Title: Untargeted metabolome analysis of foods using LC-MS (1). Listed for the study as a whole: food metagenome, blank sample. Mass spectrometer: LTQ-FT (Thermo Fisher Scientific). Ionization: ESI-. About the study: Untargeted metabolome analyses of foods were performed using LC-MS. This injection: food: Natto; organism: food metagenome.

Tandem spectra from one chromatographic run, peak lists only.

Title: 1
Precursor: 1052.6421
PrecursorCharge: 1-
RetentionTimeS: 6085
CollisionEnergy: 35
m/z  rel. int.
339.3282  53
470.3759  44
683.4129  26
710.4789  169
794.6470  27
808.3995  23
812.5083  39
877.6161  18
1016.6328  180
1034.5551  999
$$$$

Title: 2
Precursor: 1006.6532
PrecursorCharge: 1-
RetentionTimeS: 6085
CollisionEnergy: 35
m/z  rel. int.
340.3387  34
452.3062  44
453.4276  28
678.8000  35
679.5867  107
680.6461  89
972.1058  68
972.7878  99
989.7419  401
990.7290  999
$$$$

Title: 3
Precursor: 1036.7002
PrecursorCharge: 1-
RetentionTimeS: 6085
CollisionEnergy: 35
m/z  rel. int.
453.4124  29
694.5297  43
695.5700  129
696.6884  45
710.6646  51
793.5975  39
1001.8982  75
1002.7407  78
1019.6381  924
1020.6929  999
$$$$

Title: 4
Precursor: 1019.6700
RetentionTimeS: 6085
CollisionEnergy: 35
m/z  rel. int.
321.3147  101
339.3699  343
340.2173  96
452.2489  85
453.3579  112
695.3785  999
887.7084  64
973.2068  53
1000.8186  366
1001.7129  492
$$$$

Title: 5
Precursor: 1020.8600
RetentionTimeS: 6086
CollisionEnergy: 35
m/z  rel. int.
339.3287  48
452.4213  46
665.5446  27
678.5626  197
776.4478  43
794.5238  30
845.6968  27
984.5996  148
1002.5886  999
1003.6663  47
$$$$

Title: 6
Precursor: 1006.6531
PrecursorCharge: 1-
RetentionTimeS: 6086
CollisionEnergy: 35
m/z  rel. int.
339.2455  27
340.2785  26
452.3082  26
453.4576  38
679.6055  106
680.5775  73
971.4766  39
972.7424  111
989.7054  340
990.6052  999
$$$$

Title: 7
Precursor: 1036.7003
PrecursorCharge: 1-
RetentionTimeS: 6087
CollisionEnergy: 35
m/z  rel. int.
339.3089  26
694.7315  52
695.6309  99
696.5748  37
710.4932  45
793.5538  34
1001.6898  69
1002.6960  88
1019.7009  999
1020.6185  836
$$$$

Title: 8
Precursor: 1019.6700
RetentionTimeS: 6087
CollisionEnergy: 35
m/z  rel. int.
339.3704  304
452.4428  639
694.0874  338
694.8368  933
695.7477  378
872.6246  285
887.6104  289
1000.6428  999
1001.4421  458
1002.0847  249
$$$$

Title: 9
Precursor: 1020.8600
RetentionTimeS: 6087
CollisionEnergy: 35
m/z  rel. int.
339.3047  49
452.3150  49
665.6409  20
678.5605  191
776.5970  30
794.3933  40
845.4340  17
984.6566  134
1002.6238  999
1003.7568  60
$$$$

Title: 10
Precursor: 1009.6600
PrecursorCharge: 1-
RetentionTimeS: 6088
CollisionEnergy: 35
m/z  rel. int.
339.3115  54
678.8691  41
680.6797  119
779.6080  29
782.3856  44
946.9308  40
972.7115  92
973.6836  85
990.5968  999
991.5356  689
$$$$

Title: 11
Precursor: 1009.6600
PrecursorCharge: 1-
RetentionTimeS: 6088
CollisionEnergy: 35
m/z  rel. int.
679.5610  52
680.4709  168
693.5951  61
777.3549  62
778.6967  70
800.6931  57
972.5328  61
973.6039  68
990.6560  846
991.6837  999
$$$$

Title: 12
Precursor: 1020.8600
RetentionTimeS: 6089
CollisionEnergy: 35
m/z  rel. int.
339.3223  51
452.4334  43
665.4384  27
678.5074  178
776.4871  35
794.6469  27
845.6145  23
984.6078  134
1002.6522  999
1003.6996  67
$$$$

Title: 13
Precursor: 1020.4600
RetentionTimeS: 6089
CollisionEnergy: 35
m/z  rel. int.
323.3427  21
339.3022  54
452.4104  53
665.5588  35
678.5817  211
776.5752  44
794.7843  16
845.5244  20
984.6598  158
1002.5886  999
$$$$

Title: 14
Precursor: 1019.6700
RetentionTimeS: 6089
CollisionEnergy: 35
m/z  rel. int.
339.2615  657
453.3711  259
694.6658  797
1000.8010  999
1002.5485  80
$$$$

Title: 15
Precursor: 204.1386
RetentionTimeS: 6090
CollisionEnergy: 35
m/z  rel. int.
165.2495  999
$$$$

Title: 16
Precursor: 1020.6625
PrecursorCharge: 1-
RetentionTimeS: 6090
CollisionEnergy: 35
m/z  rel. int.
339.3028  30
452.3522  29
678.5547  64
679.5531  158
680.5362  45
777.5078  35
985.6678  109
986.7430  56
1003.6086  999
1004.6575  435
$$$$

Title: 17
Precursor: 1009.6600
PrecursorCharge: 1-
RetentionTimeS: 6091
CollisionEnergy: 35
m/z  rel. int.
339.3756  36
452.4580  50
679.6185  126
680.5955  139
681.4893  51
782.5968  36
972.5618  110
973.7139  107
990.5676  999
991.6282  801
$$$$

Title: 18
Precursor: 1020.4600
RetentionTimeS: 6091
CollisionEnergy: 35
m/z  rel. int.
323.2207  13
339.3473  52
452.4315  56
665.5405  12
678.5111  188
776.5764  59
794.6038  19
845.5465  21
984.6648  154
1002.6147  999
$$$$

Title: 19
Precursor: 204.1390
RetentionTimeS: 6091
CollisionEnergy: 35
m/z  rel. int.
625.7210  999
$$$$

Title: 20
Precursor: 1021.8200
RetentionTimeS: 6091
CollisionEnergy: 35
m/z  rel. int.
339.2618  41
452.3048  28
453.3245  24
678.5316  80
679.5599  119
777.5717  38
795.5383  17
846.6102  20
985.6683  151
1003.5861  999
$$$$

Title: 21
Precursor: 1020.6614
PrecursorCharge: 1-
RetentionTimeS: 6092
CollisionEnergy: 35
m/z  rel. int.
339.2261  50
453.3704  36
678.5765  61
679.5282  152
680.5466  119
777.5797  41
985.5867  94
986.6165  131
1003.6271  774
1004.6080  999
$$$$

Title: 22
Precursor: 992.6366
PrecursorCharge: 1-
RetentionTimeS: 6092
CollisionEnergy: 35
m/z  rel. int.
339.2429  30
438.3159  42
637.4971  12
664.5485  208
748.4378  25
762.4903  14
766.5209  18
831.6471  14
956.5679  108
974.6685  999
$$$$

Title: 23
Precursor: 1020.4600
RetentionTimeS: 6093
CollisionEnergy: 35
m/z  rel. int.
323.1655  13
339.3370  54
452.4389  54
665.4614  25
678.5354  204
776.4795  57
794.5686  34
845.7439  13
984.6151  149
1002.6326  999
$$$$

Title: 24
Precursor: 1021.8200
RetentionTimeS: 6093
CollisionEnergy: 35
m/z  rel. int.
339.2250  30
452.4372  29
453.4727  21
678.6165  81
679.5505  145
777.6150  39
795.6099  22
985.5568  154
1003.0776  188
1003.6880  999
$$$$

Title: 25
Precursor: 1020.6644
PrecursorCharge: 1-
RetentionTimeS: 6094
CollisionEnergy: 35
m/z  rel. int.
339.2514  36
452.3710  36
678.5842  60
679.5172  165
680.5584  74
777.5562  42
985.5889  115
986.7162  103
1003.6312  999
1004.6538  686
$$$$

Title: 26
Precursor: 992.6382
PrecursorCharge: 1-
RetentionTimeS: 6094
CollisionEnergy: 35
m/z  rel. int.
339.2801  28
436.4635  23
438.4443  53
637.4766  20
664.5748  305
762.4635  25
766.5714  30
831.6520  18
956.6245  123
974.5374  999
$$$$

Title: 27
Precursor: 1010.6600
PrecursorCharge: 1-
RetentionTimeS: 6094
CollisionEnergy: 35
m/z  rel. int.
339.2880  22
340.2604  25
679.6064  51
680.5797  72
681.5712  82
973.6294  126
974.6328  47
989.6685  30
991.6316  999
992.6580  306
$$$$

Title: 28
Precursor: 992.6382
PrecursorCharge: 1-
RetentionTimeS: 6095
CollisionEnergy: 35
m/z  rel. int.
339.2294  31
437.9360  30
664.4857  228
665.5397  132
748.4543  32
766.5079  32
956.6696  107
957.6831  56
974.6072  906
975.5920  999
$$$$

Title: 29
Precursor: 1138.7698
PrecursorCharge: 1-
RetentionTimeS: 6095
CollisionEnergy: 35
m/z  rel. int.
339.2675  144
452.3670  278
494.2727  43
724.5618  281
725.4951  45
908.5918  143
926.4814  73
1102.8037  49
1119.9342  422
1120.6931  999
$$$$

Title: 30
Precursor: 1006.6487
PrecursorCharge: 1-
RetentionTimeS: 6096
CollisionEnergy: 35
m/z  rel. int.
339.3551  49
452.3625  53
651.5905  24
678.5643  178
762.5068  35
780.5035  27
845.6411  23
962.5863  14
970.6149  155
988.5718  999
$$$$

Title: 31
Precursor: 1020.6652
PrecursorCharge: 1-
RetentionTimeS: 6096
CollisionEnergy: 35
m/z  rel. int.
323.2884  13
339.2408  43
452.4084  47
665.4626  22
678.5233  209
776.5312  33
794.5725  28
845.5658  21
984.6273  148
1002.6007  999
$$$$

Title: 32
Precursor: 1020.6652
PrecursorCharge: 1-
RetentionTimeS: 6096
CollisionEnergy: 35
m/z  rel. int.
339.2731  55
452.3961  50
678.5638  195
679.6653  96
776.4813  49
794.5157  29
984.6403  105
985.6621  102
1002.6552  999
1003.6147  684
$$$$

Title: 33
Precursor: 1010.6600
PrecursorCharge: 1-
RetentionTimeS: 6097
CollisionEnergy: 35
m/z  rel. int.
339.2355  35
340.2703  28
679.5558  49
680.5454  120
681.5549  89
682.5224  53
973.7072  90
974.6915  97
991.5674  992
992.6594  999
$$$$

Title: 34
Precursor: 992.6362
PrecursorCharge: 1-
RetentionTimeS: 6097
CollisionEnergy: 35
m/z  rel. int.
438.3244  56
454.2198  14
637.5494  16
664.5601  233
681.7125  20
766.5594  26
783.5870  14
831.6407  15
956.6624  116
974.5498  999
$$$$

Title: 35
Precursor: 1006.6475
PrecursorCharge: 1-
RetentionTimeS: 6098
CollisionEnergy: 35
m/z  rel. int.
339.2770  48
452.4165  58
651.5248  26
678.6144  195
762.5848  30
780.5468  32
845.6017  21
926.7466  13
970.6063  148
988.5951  999
$$$$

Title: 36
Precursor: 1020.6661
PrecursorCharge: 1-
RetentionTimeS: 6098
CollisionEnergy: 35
m/z  rel. int.
339.2444  39
452.3900  50
665.5807  22
678.5483  210
683.5647  13
776.4636  48
794.5980  25
845.5699  28
984.5793  140
1002.6007  999
$$$$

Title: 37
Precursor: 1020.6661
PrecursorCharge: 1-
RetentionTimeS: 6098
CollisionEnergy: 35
m/z  rel. int.
339.2874  76
452.4590  69
678.5973  257
679.6399  142
776.4617  66
794.5320  39
984.6387  161
985.6250  136
1002.6187  999
1003.6409  859
$$$$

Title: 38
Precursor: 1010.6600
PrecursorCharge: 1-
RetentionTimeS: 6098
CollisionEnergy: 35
m/z  rel. int.
453.3709  37
454.3636  38
679.7739  53
680.6070  93
681.6227  71
973.7500  82
974.6931  98
989.8004  45
991.5708  999
992.7039  986
$$$$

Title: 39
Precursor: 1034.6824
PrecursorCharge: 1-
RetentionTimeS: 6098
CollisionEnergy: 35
m/z  rel. int.
353.3397  50
450.4677  16
466.4339  49
679.3626  24
692.6196  176
790.5470  52
808.5042  38
859.7312  21
998.6541  159
1016.6152  999
$$$$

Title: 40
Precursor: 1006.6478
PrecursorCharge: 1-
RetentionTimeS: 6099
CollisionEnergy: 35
m/z  rel. int.
339.2326  43
436.5101  11
452.3636  40
651.5284  34
678.5765  207
762.5916  38
780.5085  32
845.6504  24
970.5710  119
988.6162  999
$$$$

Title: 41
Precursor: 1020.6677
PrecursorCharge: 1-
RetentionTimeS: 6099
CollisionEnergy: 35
m/z  rel. int.
323.2580  16
339.3340  48
452.4047  53
665.5139  25
678.6452  209
776.5284  45
794.5765  27
845.6997  20
984.6738  125
1002.6216  999
$$$$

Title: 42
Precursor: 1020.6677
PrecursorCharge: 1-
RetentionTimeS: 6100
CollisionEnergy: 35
m/z  rel. int.
339.2722  52
452.3965  55
678.5760  220
679.5980  92
776.5801  34
794.5723  30
984.6212  104
985.5945  90
1002.6654  999
1003.6340  622
$$$$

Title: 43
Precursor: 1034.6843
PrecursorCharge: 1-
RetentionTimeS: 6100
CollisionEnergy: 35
m/z  rel. int.
335.3631  17
353.2904  53
466.4072  66
679.5555  19
692.5942  213
790.5076  46
808.6436  27
859.7206  25
998.6711  139
1016.6288  999
$$$$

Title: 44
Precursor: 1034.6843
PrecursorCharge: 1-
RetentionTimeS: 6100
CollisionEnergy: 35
m/z  rel. int.
353.3325  67
466.4694  68
692.6091  175
693.6910  131
790.4952  41
808.5564  36
998.7861  91
999.7964  130
1016.6982  739
1017.7052  999
$$$$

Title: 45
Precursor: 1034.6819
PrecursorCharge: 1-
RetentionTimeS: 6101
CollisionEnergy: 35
m/z  rel. int.
353.3449  51
466.4185  51
679.5825  19
692.6412  191
790.5291  42
808.6018  21
859.5480  17
990.7395  16
998.6068  126
1016.6481  999
$$$$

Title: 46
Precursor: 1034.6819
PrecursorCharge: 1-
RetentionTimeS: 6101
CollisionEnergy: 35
m/z  rel. int.
353.3355  62
466.4066  61
692.6158  210
693.6483  131
790.4242  46
791.5154  33
998.7540  130
999.7563  116
1016.6261  780
1017.6184  999
$$$$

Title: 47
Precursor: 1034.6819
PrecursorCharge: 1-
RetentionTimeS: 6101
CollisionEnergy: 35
m/z  rel. int.
353.3246  36
467.4582  30
692.6584  57
693.6483  153
694.6346  53
791.5455  38
999.6814  122
1000.7721  57
1017.6396  999
1018.6333  516
$$$$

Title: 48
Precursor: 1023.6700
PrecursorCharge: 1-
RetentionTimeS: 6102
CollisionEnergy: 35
m/z  rel. int.
339.2489  32
453.4276  36
678.5704  34
679.6465  117
680.6038  148
681.6528  81
986.8160  96
987.6589  117
1004.6123  933
1005.6301  999
$$$$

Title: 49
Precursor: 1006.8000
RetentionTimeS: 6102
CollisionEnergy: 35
m/z  rel. int.
339.2714  50
452.4454  52
651.4384  29
678.5389  191
762.5149  29
780.5154  27
845.5020  18
970.5814  157
988.6226  999
989.6093  21
$$$$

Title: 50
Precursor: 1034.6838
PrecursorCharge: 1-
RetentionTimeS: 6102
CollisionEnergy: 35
m/z  rel. int.
353.4094  71
466.4204  68
692.6238  208
693.6113  138
790.4753  48
791.5641  37
998.6077  106
999.7242  152
1016.6250  868
1017.6323  999
$$$$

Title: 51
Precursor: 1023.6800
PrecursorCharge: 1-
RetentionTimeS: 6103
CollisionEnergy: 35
m/z  rel. int.
339.2854  19
678.5829  30
679.5588  76
680.5802  103
778.5457  26
847.6655  19
986.6213  120
987.7134  26
1004.6357  999
1005.6116  212
$$$$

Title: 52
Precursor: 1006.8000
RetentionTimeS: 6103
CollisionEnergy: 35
m/z  rel. int.
339.3447  55
452.4315  71
678.6038  195
762.0140  18
762.6399  46
780.5948  28
845.6404  23
970.5990  116
988.6372  999
989.7063  50
$$$$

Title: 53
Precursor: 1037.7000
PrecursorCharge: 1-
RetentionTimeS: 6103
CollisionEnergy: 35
m/z  rel. int.
354.3401  29
692.6921  34
693.6765  70
694.6390  105
695.5760  44
792.5397  44
1000.6235  111
1001.7476  62
1018.6254  999
1019.6296  552
$$$$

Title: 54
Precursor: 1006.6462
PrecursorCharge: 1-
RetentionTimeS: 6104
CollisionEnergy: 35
m/z  rel. int.
339.3170  58
452.3528  70
678.5801  184
679.6483  102
762.4466  38
780.5345  32
970.6226  126
971.6559  115
988.6736  999
989.6050  803
$$$$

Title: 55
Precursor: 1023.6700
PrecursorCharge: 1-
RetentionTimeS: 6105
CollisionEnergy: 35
m/z  rel. int.
453.3858  22
678.6156  38
679.5830  99
680.5840  123
681.6762  34
778.5032  33
986.7109  99
987.7504  41
1004.6722  999
1005.6392  384
$$$$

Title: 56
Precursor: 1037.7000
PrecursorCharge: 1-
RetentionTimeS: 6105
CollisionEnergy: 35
m/z  rel. int.
353.3207  30
354.3254  25
692.6497  31
693.5867  93
694.6271  129
792.4977  34
1000.6798  110
1001.6582  48
1018.6440  999
1019.6229  419
$$$$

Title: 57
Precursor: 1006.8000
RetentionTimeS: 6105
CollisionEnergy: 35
m/z  rel. int.
339.2530  45
452.4372  57
651.4362  23
678.5284  166
762.5573  27
780.5613  26
845.6062  24
970.6179  144
988.6030  999
989.5288  36
$$$$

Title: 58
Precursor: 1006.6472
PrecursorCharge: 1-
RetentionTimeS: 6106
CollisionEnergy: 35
m/z  rel. int.
339.2480  58
452.3742  55
678.5723  176
679.5675  87
762.6248  40
780.4312  32
970.6251  128
971.6550  91
988.6292  999
989.6227  643
$$$$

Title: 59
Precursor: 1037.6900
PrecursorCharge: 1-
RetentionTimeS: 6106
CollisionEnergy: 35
m/z  rel. int.
354.2299  52
692.5479  39
693.6191  99
694.5759  127
695.5710  72
792.4758  43
1000.6206  105
1001.7458  115
1018.6571  999
1019.6431  948
$$$$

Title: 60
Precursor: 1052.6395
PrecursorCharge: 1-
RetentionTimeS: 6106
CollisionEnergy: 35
m/z  rel. int.
339.2861  21
470.3382  40
683.4871  16
692.5613  33
710.5745  189
794.5164  22
812.3976  32
877.5616  18
1016.5669  130
1034.5621  999
$$$$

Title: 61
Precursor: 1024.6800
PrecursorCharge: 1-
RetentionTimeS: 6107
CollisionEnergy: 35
m/z  rel. int.
340.3805  45
436.4240  34
679.6429  85
680.5351  156
681.5787  137
682.5387  135
987.6174  76
988.6958  80
1005.6045  885
1006.6840  999
$$$$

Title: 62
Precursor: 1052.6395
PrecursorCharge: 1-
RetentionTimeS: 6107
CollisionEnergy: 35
m/z  rel. int.
470.3026  72
692.5714  36
702.4551  25
710.4335  162
711.4336  134
878.6520  31
1016.6329  94
1017.5048  127
1034.6765  955
1035.7094  999
$$$$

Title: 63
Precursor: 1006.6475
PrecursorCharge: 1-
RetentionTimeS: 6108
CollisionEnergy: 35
m/z  rel. int.
339.2618  49
452.3831  59
664.5140  44
678.6127  183
679.6371  70
780.5305  27
970.6028  122
971.7035  83
988.6383  999
989.6257  530
$$$$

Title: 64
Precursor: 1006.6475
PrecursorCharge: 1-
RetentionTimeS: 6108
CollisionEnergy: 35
m/z  rel. int.
339.3244  40
453.3695  35
665.5704  32
678.5748  61
679.5497  141
680.6045  42
971.5933  131
972.7318  70
989.6331  999
990.6206  520
$$$$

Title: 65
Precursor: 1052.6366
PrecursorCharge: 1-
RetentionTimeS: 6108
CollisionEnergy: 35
m/z  rel. int.
339.1948  33
470.3956  36
683.5123  20
692.6983  47
710.5192  139
812.4875  36
877.4977  47
1016.5968  161
1033.8385  130
1034.6885  999
$$$$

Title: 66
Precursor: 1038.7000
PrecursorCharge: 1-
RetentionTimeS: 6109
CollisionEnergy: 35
m/z  rel. int.
353.2980  20
693.4971  21
694.6216  57
695.5756  50
696.5414  50
793.5416  18
1002.5994  117
1018.5800  33
1019.8873  131
1020.6886  999
$$$$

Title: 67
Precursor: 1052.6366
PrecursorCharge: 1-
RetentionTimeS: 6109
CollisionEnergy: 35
m/z  rel. int.
339.3482  55
692.5859  49
710.5198  145
711.5922  76
794.4825  32
812.4768  35
1016.5952  121
1017.4999  82
1034.5740  999
1035.6167  764
$$$$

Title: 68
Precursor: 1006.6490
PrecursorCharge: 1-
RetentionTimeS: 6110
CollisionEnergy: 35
m/z  rel. int.
339.2951  42
453.3608  33
665.6653  40
678.7227  65
679.5901  100
680.6545  52
971.6490  110
972.6744  71
989.6533  999
990.6143  617
$$$$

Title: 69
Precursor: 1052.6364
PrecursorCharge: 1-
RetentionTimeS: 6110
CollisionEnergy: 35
m/z  rel. int.
339.3271  33
470.3591  24
683.4480  20
692.5566  31
710.6254  147
794.7012  24
812.4995  28
877.5569  20
1016.5073  148
1034.5388  999
$$$$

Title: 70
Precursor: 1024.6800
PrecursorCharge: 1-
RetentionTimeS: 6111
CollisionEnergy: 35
m/z  rel. int.
454.4423  29
679.6313  65
680.5628  152
681.5146  138
682.6185  60
987.5465  73
988.7122  115
1004.8564  63
1005.6292  697
1006.6301  999
$$$$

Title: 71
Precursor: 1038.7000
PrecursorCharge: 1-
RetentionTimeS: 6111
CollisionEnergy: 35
m/z  rel. int.
354.2797  19
467.5440  20
692.5168  19
694.5632  59
695.5637  58
696.5740  46
811.4966  19
1002.5719  114
1018.6078  32
1020.5793  999
$$$$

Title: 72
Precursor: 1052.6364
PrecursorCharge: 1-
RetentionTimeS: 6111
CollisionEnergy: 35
m/z  rel. int.
470.4032  50
471.4348  25
710.5488  104
711.6207  83
795.5239  32
813.5039  34
1016.6736  85
1017.6420  136
1034.6230  999
1035.6233  787
$$$$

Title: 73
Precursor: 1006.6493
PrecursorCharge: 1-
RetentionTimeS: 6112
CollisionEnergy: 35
m/z  rel. int.
339.3391  20
452.3650  19
665.5363  29
678.7173  46
679.5776  73
777.5349  18
971.6110  115
972.6125  20
989.6135  999
990.6611  193
$$$$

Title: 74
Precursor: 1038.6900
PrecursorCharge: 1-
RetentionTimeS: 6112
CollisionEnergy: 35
m/z  rel. int.
354.3279  24
694.5804  68
695.5735  66
696.7095  39
792.7274  23
1001.6276  56
1002.7124  124
1018.7515  48
1019.6689  480
1020.6553  999
$$$$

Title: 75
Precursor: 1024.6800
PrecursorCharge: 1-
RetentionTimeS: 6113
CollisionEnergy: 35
m/z  rel. int.
678.5759  18
679.5710  56
680.5785  87
681.5657  79
778.5233  14
779.4930  21
987.6165  86
1003.7363  17
1005.6337  999
1006.7092  96
$$$$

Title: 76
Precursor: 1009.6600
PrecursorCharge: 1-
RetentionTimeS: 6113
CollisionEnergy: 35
m/z  rel. int.
666.5435  64
679.6650  95
680.7321  90
681.6069  80
778.4500  53
972.8236  101
973.6425  106
989.9099  130
990.6652  689
991.7061  999
$$$$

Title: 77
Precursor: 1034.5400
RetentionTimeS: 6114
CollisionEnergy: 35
m/z  rel. int.
323.2235  17
353.3812  61
466.4973  46
679.5249  27
692.5808  193
790.4153  46
808.5844  25
859.5994  21
998.6045  132
1016.5996  999
$$$$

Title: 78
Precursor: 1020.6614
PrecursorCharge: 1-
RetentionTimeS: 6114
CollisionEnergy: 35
m/z  rel. int.
452.4206  36
678.5833  97
679.5585  247
680.6791  115
777.5030  36
778.5766  35
985.6411  93
986.6458  90
1003.6460  999
1004.6313  874
$$$$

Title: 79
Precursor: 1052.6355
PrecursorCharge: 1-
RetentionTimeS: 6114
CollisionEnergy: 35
m/z  rel. int.
470.3984  50
692.7806  55
693.7249  43
710.6652  45
711.4465  151
795.5977  45
878.5745  38
1017.5784  136
1035.5847  999
1036.7235  517
$$$$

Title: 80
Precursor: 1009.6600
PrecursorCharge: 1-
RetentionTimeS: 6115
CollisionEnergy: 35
m/z  rel. int.
339.3355  27
453.3459  19
666.6304  39
678.6703  31
679.5038  87
680.5929  106
972.6018  137
973.6943  91
990.6201  999
991.6907  568
$$$$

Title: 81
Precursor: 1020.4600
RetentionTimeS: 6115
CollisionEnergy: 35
m/z  rel. int.
339.4184  36
436.4576  13
452.3826  57
665.5476  16
678.5762  277
776.4325  43
794.6498  28
845.6515  19
984.5951  121
1002.6150  999
$$$$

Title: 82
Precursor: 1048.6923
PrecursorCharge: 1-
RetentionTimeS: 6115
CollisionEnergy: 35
m/z  rel. int.
339.3618  62
704.5754  25
705.7383  72
706.5321  159
776.4956  16
804.6438  23
1011.6050  19
1012.6522  87
1029.7389  190
1030.7753  999
$$$$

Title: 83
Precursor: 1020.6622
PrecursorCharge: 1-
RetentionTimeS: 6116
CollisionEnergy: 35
m/z  rel. int.
452.3970  33
453.4188  30
678.6440  101
679.6027  220
680.6472  90
777.5225  32
985.6113  102
986.6599  76
1003.6761  999
1004.6351  573
$$$$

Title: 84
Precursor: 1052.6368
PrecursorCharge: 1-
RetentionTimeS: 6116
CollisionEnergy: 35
m/z  rel. int.
339.2960  41
692.5942  25
693.5682  42
710.5231  31
711.5258  89
712.5023  35
1017.6143  135
1018.6190  101
1035.5808  999
1036.5760  615
$$$$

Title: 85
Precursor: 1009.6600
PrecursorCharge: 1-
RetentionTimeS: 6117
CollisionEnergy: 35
m/z  rel. int.
340.3659  53
678.5569  35
679.6240  63
680.5987  106
681.6675  58
972.5613  115
973.5573  157
990.0031  81
990.6681  778
991.6388  999
$$$$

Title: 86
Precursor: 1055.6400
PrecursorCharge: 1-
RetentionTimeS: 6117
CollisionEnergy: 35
m/z  rel. int.
693.4105  34
694.7621  25
712.5319  69
796.4194  58
810.3688  38
879.7445  43
1018.4727  127
1019.6710  54
1036.6293  999
1037.6216  242
$$$$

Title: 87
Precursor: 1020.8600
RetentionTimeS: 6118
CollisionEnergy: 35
m/z  rel. int.
323.2046  15
339.2662  34
452.3650  55
678.5256  257
776.4299  42
794.7404  16
845.6434  26
984.6392  95
1002.6470  999
1003.6300  54
$$$$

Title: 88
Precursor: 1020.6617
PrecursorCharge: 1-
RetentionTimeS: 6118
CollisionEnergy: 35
m/z  rel. int.
452.3709  35
453.4356  35
678.6161  91
679.5952  216
680.6090  85
777.5571  30
985.5891  100
986.7473  65
1003.6580  999
1004.6254  570
$$$$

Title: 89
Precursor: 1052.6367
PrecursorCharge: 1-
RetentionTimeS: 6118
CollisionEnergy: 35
m/z  rel. int.
339.2784  37
471.4702  24
693.6339  33
710.6199  45
711.5552  77
712.5963  37
1017.5825  139
1018.6917  89
1035.6420  999
1036.6138  495
$$$$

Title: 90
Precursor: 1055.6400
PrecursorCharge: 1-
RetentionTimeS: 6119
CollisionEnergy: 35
m/z  rel. int.
471.3447  23
711.6444  63
712.6004  94
713.7092  22
796.5410  31
814.5475  21
1018.5802  115
1019.6604  66
1036.5906  999
1037.5845  473
$$$$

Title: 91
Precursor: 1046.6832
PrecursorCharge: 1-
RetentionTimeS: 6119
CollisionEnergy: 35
m/z  rel. int.
339.2881  24
452.4890  40
665.5679  26
704.5756  173
776.4577  27
794.5835  36
802.4729  18
871.7731  20
1010.6215  115
1028.5662  999
$$$$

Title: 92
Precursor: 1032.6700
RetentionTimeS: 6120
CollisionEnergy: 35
m/z  rel. int.
339.3546  39
452.3586  46
690.5254  248
776.2754  18
788.4480  34
794.6425  39
996.6871  122
1011.9608  39
1012.8918  32
1014.6249  999
$$$$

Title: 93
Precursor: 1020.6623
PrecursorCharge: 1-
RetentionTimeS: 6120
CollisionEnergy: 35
m/z  rel. int.
339.2524  28
452.4381  57
665.4856  18
678.5613  269
776.5343  34
794.5776  26
845.5377  22
976.7156  10
984.6428  114
1002.6117  999
$$$$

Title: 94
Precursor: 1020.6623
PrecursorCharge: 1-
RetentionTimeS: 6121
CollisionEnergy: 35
m/z  rel. int.
339.2728  45
452.4023  52
678.6132  255
679.6743  98
776.5030  43
794.6193  28
984.6575  101
985.7017  69
1002.6453  999
1003.6248  588
$$$$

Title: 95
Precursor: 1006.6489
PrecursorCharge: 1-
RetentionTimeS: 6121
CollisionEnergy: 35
m/z  rel. int.
339.2747  50
452.4091  54
651.5335  25
678.5504  187
762.4234  37
776.4462  13
780.5933  25
845.5897  20
970.5918  134
988.6072  999
$$$$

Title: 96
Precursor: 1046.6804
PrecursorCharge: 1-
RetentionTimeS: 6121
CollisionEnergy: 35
m/z  rel. int.
339.3423  40
452.4534  56
665.3853  19
704.5864  216
776.5140  44
794.6013  32
871.5852  29
1010.6439  138
1027.9246  81
1028.6146  999
$$$$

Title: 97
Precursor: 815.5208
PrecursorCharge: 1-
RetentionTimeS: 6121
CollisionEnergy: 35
m/z  rel. int.
255.2629  619
291.1899  106
309.1760  89
327.2359  423
487.3952  105
505.4415  574
559.4824  371
577.3553  301
755.5506  97
797.6281  999
$$$$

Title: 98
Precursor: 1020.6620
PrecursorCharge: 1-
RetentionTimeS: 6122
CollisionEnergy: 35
m/z  rel. int.
323.1996  12
339.3412  39
452.4568  50
665.4139  18
678.6142  250
776.5289  52
794.5797  34
845.7029  22
984.6501  111
1002.5835  999
$$$$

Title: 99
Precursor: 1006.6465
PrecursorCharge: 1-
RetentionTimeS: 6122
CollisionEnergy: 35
m/z  rel. int.
309.0549  16
339.2641  48
452.4414  52
651.5619  26
678.5898  186
762.5491  30
780.5386  32
845.7054  25
970.5831  144
988.5995  999
$$$$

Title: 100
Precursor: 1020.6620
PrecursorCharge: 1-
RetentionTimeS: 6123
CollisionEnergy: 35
m/z  rel. int.
339.3484  43
452.3990  54
678.5847  250
679.5870  114
776.5441  44
794.5635  26
984.6339  117
985.7167  74
1002.6459  999
1003.6206  555
$$$$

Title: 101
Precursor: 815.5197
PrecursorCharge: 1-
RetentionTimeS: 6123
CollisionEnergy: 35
m/z  rel. int.
255.2359  740
291.2130  217
309.3467  141
327.3028  529
487.4423  99
505.3564  498
559.3647  326
577.4070  340
755.4963  109
797.5027  999
$$$$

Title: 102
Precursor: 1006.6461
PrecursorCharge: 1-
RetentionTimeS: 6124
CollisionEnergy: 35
m/z  rel. int.
339.3862  41
436.4570  13
452.3376  45
651.5154  22
678.5883  160
762.5182  37
780.5731  28
845.5972  18
970.6348  149
988.6355  999
$$$$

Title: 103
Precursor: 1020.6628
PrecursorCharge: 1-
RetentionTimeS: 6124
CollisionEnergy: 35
m/z  rel. int.
339.2138  34
452.3591  44
665.6387  17
678.5566  221
692.6844  15
776.5211  42
794.5677  20
845.5986  25
984.6357  120
1002.6445  999
$$$$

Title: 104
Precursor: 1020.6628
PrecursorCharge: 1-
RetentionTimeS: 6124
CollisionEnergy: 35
m/z  rel. int.
339.2809  62
452.3828  65
453.3878  32
678.5874  240
679.5609  163
776.4453  51
984.6077  98
985.6328  141
1002.6470  999
1003.6389  932
$$$$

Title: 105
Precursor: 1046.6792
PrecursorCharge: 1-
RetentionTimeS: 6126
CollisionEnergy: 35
m/z  rel. int.
339.3279  50
452.4024  58
665.5741  22
704.5856  181
776.5433  26
794.4850  21
802.5426  19
1010.7024  125
1027.6559  47
1028.6445  999
$$$$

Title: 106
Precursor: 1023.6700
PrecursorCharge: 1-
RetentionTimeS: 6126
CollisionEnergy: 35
m/z  rel. int.
452.3760  19
453.4993  21
678.6054  27
679.6424  68
680.6426  93
778.5742  19
986.6877  116
987.6760  28
1004.6455  999
1005.6451  221
$$$$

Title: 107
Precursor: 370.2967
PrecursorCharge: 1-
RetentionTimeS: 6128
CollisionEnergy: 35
m/z  rel. int.
265.3073  13
283.4534  27
296.4187  98
308.3884  80
322.4258  94
340.3182  999
$$$$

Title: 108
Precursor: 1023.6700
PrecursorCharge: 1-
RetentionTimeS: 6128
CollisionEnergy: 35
m/z  rel. int.
339.3079  24
453.4642  24
679.5916  76
680.5803  91
681.5915  31
778.5028  26
986.6233  113
987.6343  46
1004.6899  999
1005.6196  353
$$$$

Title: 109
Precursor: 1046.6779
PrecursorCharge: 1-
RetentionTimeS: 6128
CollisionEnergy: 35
m/z  rel. int.
339.3253  67
452.3948  47
704.5806  183
705.6122  144
794.6289  29
871.5997  25
1010.8159  96
1011.6492  113
1028.6226  771
1029.6221  999
$$$$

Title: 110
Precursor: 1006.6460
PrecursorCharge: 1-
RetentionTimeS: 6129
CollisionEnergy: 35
m/z  rel. int.
339.2874  65
452.3741  59
651.4955  28
678.6052  202
679.6031  106
762.5317  35
970.6443  129
971.6356  109
988.6431  999
989.6145  752
$$$$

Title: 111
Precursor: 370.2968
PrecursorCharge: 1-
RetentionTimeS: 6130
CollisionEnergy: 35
m/z  rel. int.
296.3194  96
308.3357  69
322.3436  96
340.3675  999
$$$$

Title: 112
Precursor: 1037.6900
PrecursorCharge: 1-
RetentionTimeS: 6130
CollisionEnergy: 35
m/z  rel. int.
353.3535  28
692.6409  48
693.6442  133
694.6021  132
695.6210  57
792.5302  36
1000.7168  110
1001.7043  120
1018.6072  999
1019.6602  859
$$$$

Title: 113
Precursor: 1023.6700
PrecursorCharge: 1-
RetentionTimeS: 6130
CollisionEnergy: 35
m/z  rel. int.
453.4027  26
678.5089  25
679.5892  66
680.6049  81
693.7004  26
694.6332  30
986.6821  110
987.6523  49
1004.6294  999
1005.6255  355
$$$$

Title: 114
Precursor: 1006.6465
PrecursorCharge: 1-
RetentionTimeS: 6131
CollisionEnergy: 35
m/z  rel. int.
339.3311  58
452.4056  59
651.4475  26
678.5937  189
679.5810  74
762.5223  32
970.6686  128
971.7302  81
988.6322  999
989.6274  602
$$$$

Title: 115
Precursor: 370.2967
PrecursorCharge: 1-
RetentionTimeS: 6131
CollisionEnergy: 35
m/z  rel. int.
265.3390  17
283.4210  30
296.4000  99
308.4569  80
322.4234  106
340.3649  999
$$$$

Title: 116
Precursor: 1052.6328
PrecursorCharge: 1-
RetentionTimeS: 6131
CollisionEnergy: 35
m/z  rel. int.
339.2390  48
470.3338  42
683.5809  27
692.6183  51
710.5309  105
794.4807  36
812.5192  32
1016.6006  156
1033.8334  145
1034.5967  999
$$$$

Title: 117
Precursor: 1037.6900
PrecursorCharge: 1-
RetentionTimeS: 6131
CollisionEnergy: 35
m/z  rel. int.
692.6321  33
693.6059  89
694.6494  135
695.6011  52
792.6112  30
810.5466  30
1000.6086  120
1001.7501  114
1018.6736  999
1019.6226  876
$$$$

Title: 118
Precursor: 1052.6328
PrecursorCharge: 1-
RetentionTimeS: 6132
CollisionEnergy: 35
m/z  rel. int.
339.2116  56
470.4245  39
692.6104  74
693.7252  36
710.6095  96
711.6201  86
1016.5800  129
1017.6410  191
1034.6333  825
1035.5812  999
$$$$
